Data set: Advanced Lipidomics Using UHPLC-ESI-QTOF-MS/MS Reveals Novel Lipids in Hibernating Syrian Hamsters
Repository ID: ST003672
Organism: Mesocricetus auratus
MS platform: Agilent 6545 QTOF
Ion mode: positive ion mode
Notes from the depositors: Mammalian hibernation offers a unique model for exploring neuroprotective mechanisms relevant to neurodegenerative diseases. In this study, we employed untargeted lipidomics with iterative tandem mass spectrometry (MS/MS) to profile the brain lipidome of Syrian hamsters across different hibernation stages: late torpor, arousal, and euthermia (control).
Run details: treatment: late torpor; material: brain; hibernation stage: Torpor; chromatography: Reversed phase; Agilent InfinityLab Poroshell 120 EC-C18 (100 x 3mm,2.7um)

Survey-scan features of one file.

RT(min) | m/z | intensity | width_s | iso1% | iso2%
11.66 | 862.554 | 1.7e3 | 17 | 67 | -
11.66 | 888.569 | 1.6e3 | 15 | - | -
11.66 | 541.451 | 1.4e3 | 92 | - | -
11.66 | 405.368 | 1.3e3 | 48 | - | -
11.66 | 729.596 | 1.3e3 | 15 | - | -
11.66 | 898.553 | 1.3e3 | 4 | - | -
11.66 | 401.348 | 1.2e3 | 60 | - | -
11.66 | 711.591 | 1.1e3 | 20 | - | -
11.66 | 613.512 | 9.6e2 | 21 | - | -
11.66 | 655.563 | 8.9e2 | 6 | - | -
11.68 | 581.553 | 3.5e3 | 4 | 49 | -
11.68 | 556.442 | 3.4e3 | 424 | 48 | 29
11.68 | 916.645 | 2.3e3 | 5 | - | -
11.68 | 439.382 | 2.2e3 | 424 | - | -
11.68 | 497.425 | 1.9e3 | 88 | - | -
11.68 | 477.369 | 1.7e3 | 19 | - | -
11.68 | 725.604 | 1.5e3 | 40 | 59 | -
11.68 | 529.423 | 1.0e3 | 9 | - | -
11.68 | 102.092 | 8.3e2 | 9 | - | -
11.68 | 697.608 | 8.3e2 | 6 | - | -
11.70 | 818.670 | 2.5e3 | 3 | - | -
11.70 | 340.393 | 2.4e3 | 136 | - | -
11.70 | 702.649 | 1.5e3 | 4 | - | -
11.70 | 632.587 | 1.3e3 | 4 | - | -
11.70 | 713.569 | 1.2e3 | 18 | - | -
11.70 | 699.552 | 1.1e3 | 17 | - | -
11.70 | 428.377 | 1.1e3 | 42 | - | -
11.70 | 687.555 | 1.0e3 | 6 | - | -
11.70 | 234.185 | 1.0e3 | 9 | - | -
11.70 | 884.536 | 9.5e2 | 12 | - | -
11.70 | 509.498 | 9.4e2 | 11 | - | -
11.70 | 279.159 | 9.0e2 | 20 | - | -
11.71 | 841.653 | 2.3e3 | 8 | - | -
11.71 | 865.640 | 2.0e3 | 6 | - | -
11.71 | 641.512 | 1.7e3 | 12 | - | -
11.71 | 666.686 | 1.4e3 | 4 | - | -
11.71 | 450.341 | 1.4e3 | 41 | - | -
11.71 | 586.462 | 1.3e3 | 37 | - | -
11.71 | 429.375 | 1.3e3 | 51 | - | -
11.71 | 131.162 | 9.5e2 | 19 | - | -
11.71 | 883.570 | 9.1e2 | 9 | - | -
11.71 | 552.483 | 9.0e2 | 20 | - | -
11.71 | 889.576 | 8.1e2 | 10 | - | -
11.73 | 627.492 | 3.7e3 | 39 | - | -
11.73 | 562.557 | 3.1e3 | 5 | - | -
11.73 | 862.635 | 2.5e3 | 4 | - | -
11.73 | 213.009 | 2.2e3 | 15 | - | -
11.73 | 465.362 | 2.0e3 | 422 | - | -
11.73 | 360.362 | 1.9e3 | 420 | - | -
11.73 | 884.727 | 1.5e3 | 7 | - | -
11.73 | 463.316 | 1.1e3 | 51 | - | -
11.73 | 465.388 | 1.0e3 | 18 | - | -
11.73 | 419.275 | 8.7e2 | 52 | - | -
11.73 | 608.385 | 8.7e2 | 9 | - | -
11.75 | 628.498 | 3.1e3 | 50 | 36 | -
11.75 | 483.409 | 2.4e3 | 420 | - | -
11.75 | 791.598 | 1.5e3 | 7 | - | -
11.75 | 370.387 | 1.4e3 | 22 | - | -
11.75 | 825.691 | 1.3e3 | 6 | - | -
11.76 | 149.023 | 3.5e3 | 125 | - | -
11.76 | 860.661 | 3.3e3 | 7 | 53 | -
11.76 | 642.545 | 3.0e3 | 5 | - | -
11.76 | 828.587 | 2.5e3 | 5 | 49 | -
11.76 | 419.315 | 2.3e3 | 32 | - | -
11.76 | 799.605 | 1.8e3 | 7 | - | -
11.76 | 242.284 | 1.4e3 | 46 | - | -
11.76 | 538.398 | 1.4e3 | 19 | - | -
11.76 | 850.571 | 1.4e3 | 5 | - | -
11.76 | 371.162 | 1.3e3 | 9 | - | -
11.76 | 508.457 | 1.1e3 | 25 | - | -
11.76 | 409.372 | 9.8e2 | 40 | - | -
11.76 | 640.535 | 7.7e2 | 19 | - | -
11.78 | 394.352 | 3.8e3 | 469 | 34 | -
11.78 | 579.539 | 2.0e3 | 6 | - | -
11.78 | 313.274 | 1.7e3 | 9 | - | -
11.78 | 768.588 | 1.3e3 | 5 | - | -
11.78 | 571.430 | 1.2e3 | 27 | - | -
11.78 | 172.115 | 1.1e3 | 51 | - | -
11.78 | 285.335 | 1.1e3 | 48 | - | -
11.78 | 753.644 | 1.1e3 | 8 | - | -
11.78 | 421.361 | 1.0e3 | 49 | - | -
11.80 | 241.003 | 3.5e3 | 24 | - | -
11.80 | 531.477 | 3.1e3 | 5 | - | -
11.80 | 569.433 | 3.0e3 | 4 | - | -
11.80 | 673.521 | 2.6e3 | 4 | - | -
11.80 | 527.435 | 2.2e3 | 417 | - | -
11.80 | 350.326 | 1.4e3 | 175 | - | -
11.80 | 910.548 | 1.1e3 | 14 | - | -
11.80 | 364.342 | 1.0e3 | 40 | - | -
11.80 | 312.363 | 1.0e3 | 53 | - | -
11.80 | 590.597 | 7.9e2 | 5 | - | -
11.81 | 408.368 | 3.2e3 | 417 | - | -
11.81 | 105.029 | 1.8e3 | 18 | - | -
11.81 | 363.311 | 9.3e2 | 58 | - | -
11.83 | 833.611 | 3.8e3 | 4 | - | -
11.83 | 447.346 | 2.8e3 | 27 | 38 | -
11.83 | 649.517 | 2.3e3 | 5 | - | -
11.83 | 494.566 | 1.9e3 | 25 | - | -
11.83 | 431.392 | 1.8e3 | 418 | - | -
11.83 | 568.545 | 1.5e3 | 20 | - | -
11.83 | 517.419 | 1.3e3 | 45 | - | -
11.83 | 400.345 | 1.0e3 | 63 | - | -
11.83 | 753.664 | 8.7e2 | 5 | - | -
11.85 | 854.718 | 3.8e3 | 8 | - | -
11.85 | 869.683 | 3.0e3 | 4 | - | -
11.85 | 659.407 | 1.8e3 | 4 | - | -
11.85 | 685.583 | 1.7e3 | 4 | - | -
11.85 | 823.512 | 1.6e3 | 16 | - | -
11.85 | 672.528 | 1.2e3 | 85 | - | -
11.85 | 977.921 | 1.2e3 | 15 | - | -
11.86 | 856.692 | 3.0e3 | 4 | - | -
11.86 | 742.613 | 2.3e3 | 26 | - | -
11.86 | 714.587 | 2.0e3 | 34 | - | -
11.86 | 644.494 | 1.8e3 | 412 | - | -
11.86 | 699.552 | 1.7e3 | 9 | - | -
11.86 | 711.602 | 1.6e3 | 4 | - | -
11.86 | 588.556 | 1.4e3 | 6 | - | -
11.86 | 712.607 | 1.4e3 | 15 | - | -
11.86 | 564.430 | 1.2e3 | 22 | - | -
11.88 | 946.656 | 3.6e3 | 4 | 55 | -
11.88 | 870.639 | 3.6e3 | 6 | 55 | -
11.88 | 531.407 | 3.2e3 | 20 | - | -
11.88 | 771.643 | 2.7e3 | 16 | - | -
11.88 | 713.568 | 2.0e3 | 12 | - | -
11.88 | 591.495 | 1.8e3 | 5 | - | -
11.88 | 629.584 | 1.5e3 | 7 | - | -
11.88 | 700.570 | 1.5e3 | 31 | 69 | -
11.88 | 699.593 | 1.3e3 | 14 | - | -
11.90 | 523.510 | 2.8e3 | 11 | 37 | -
11.90 | 739.621 | 2.7e3 | 21 | - | -
11.90 | 906.621 | 2.6e3 | 4 | - | -
11.90 | 907.620 | 2.5e3 | 4 | 70 | -
11.90 | 636.639 | 2.4e3 | 6 | - | -
11.90 | 933.636 | 2.3e3 | 4 | - | -
11.90 | 658.510 | 2.2e3 | 409 | 53 | -
11.90 | 653.580 | 2.2e3 | 7 | - | -
11.90 | 880.602 | 1.7e3 | 4 | - | -
11.90 | 606.458 | 1.7e3 | 30 | - | -
11.90 | 151.096 | 1.6e3 | 171 | - | -
11.90 | 595.538 | 1.5e3 | 16 | - | -
11.90 | 752.659 | 1.3e3 | 24 | - | -
11.90 | 840.708 | 1.2e3 | 4 | - | -
11.90 | 615.567 | 1.1e3 | 5 | - | -
11.90 | 698.593 | 9.4e2 | 6 | - | -
11.91 | 641.507 | 2.2e3 | 12 | 50 | -
11.91 | 729.628 | 1.9e3 | 5 | - | -
11.91 | 377.330 | 1.5e3 | 418 | - | -
11.91 | 952.642 | 1.4e3 | 5 | - | -
11.91 | 866.589 | 1.2e3 | 9 | - | -
11.91 | 544.453 | 1.2e3 | 22 | - | -
11.93 | 643.527 | 2.7e3 | 5 | - | -
11.93 | 603.532 | 2.3e3 | 5 | - | -
11.93 | 688.593 | 1.6e3 | 8 | - | -
11.93 | 622.605 | 1.4e3 | 6 | - | -
11.93 | 655.601 | 1.3e3 | 17 | - | -
11.93 | 495.481 | 1.1e3 | 25 | - | -
11.93 | 428.376 | 9.1e2 | 16 | - | -
11.95 | 857.652 | 2.2e3 | 6 | - | -
11.95 | 566.558 | 1.4e3 | 10 | - | -
11.95 | 697.607 | 9.8e2 | 8 | - | -
11.96 | 669.577 | 2.9e3 | 15 | - | -
11.96 | 920.642 | 2.8e3 | 11 | - | -
11.96 | 637.625 | 2.3e3 | 5 | - | -
11.96 | 579.581 | 2.3e3 | 9 | - | -
11.96 | 694.629 | 1.4e3 | 14 | - | -
11.96 | 688.520 | 1.2e3 | 427 | - | -
11.96 | 327.381 | 9.6e2 | 61 | - | -
11.96 | 686.559 | 9.3e2 | 4 | - | -
11.98 | 741.600 | 3.6e3 | 16 | - | -
11.98 | 922.652 | 3.6e3 | 4 | - | -
11.98 | 628.551 | 2.5e3 | 8 | - | -
11.98 | 540.530 | 1.9e3 | 14 | - | -
11.98 | 580.581 | 1.5e3 | 19 | - | -
11.98 | 415.274 | 1.4e3 | 11 | - | -
11.98 | 169.966 | 1.1e3 | 6 | - | -
12.00 | 634.612 | 3.7e3 | 8 | 52 | -
12.00 | 583.565 | 3.7e3 | 5 | - | -
12.00 | 766.576 | 3.3e3 | 6 | - | -
12.00 | 753.635 | 2.0e3 | 26 | 74 | -
12.00 | 935.655 | 2.0e3 | 4 | - | -
12.00 | 740.639 | 2.0e3 | 16 | - | -
12.00 | 853.721 | 1.8e3 | 6 | - | -
12.00 | 715.588 | 1.7e3 | 23 | - | -
12.00 | 743.615 | 1.5e3 | 37 | - | -
12.00 | 682.629 | 1.5e3 | 21 | - | -
12.00 | 753.667 | 1.4e3 | 26 | - | -
12.00 | 637.586 | 1.3e3 | 29 | - | -
12.00 | 726.619 | 1.2e3 | 11 | - | -
12.01 | 921.638 | 3.3e3 | 5 | - | -
12.01 | 894.622 | 2.6e3 | 8 | 53 | -
12.01 | 787.554 | 2.2e3 | 30 | - | -
12.01 | 788.557 | 1.9e3 | 15 | 57 | -
12.01 | 772.616 | 1.4e3 | 4 | - | -
12.01 | 695.632 | 1.3e3 | 43 | - | -
12.01 | 759.523 | 1.1e3 | 19 | - | -
12.01 | 178.134 | 1.1e3 | 8 | - | -
12.03 | 830.603 | 3.7e3 | 5 | 57 | -
12.03 | 600.470 | 3.5e3 | 408 | - | -
12.03 | 585.445 | 2.1e3 | 32 | - | -
12.03 | 864.645 | 2.0e3 | 6 | - | -
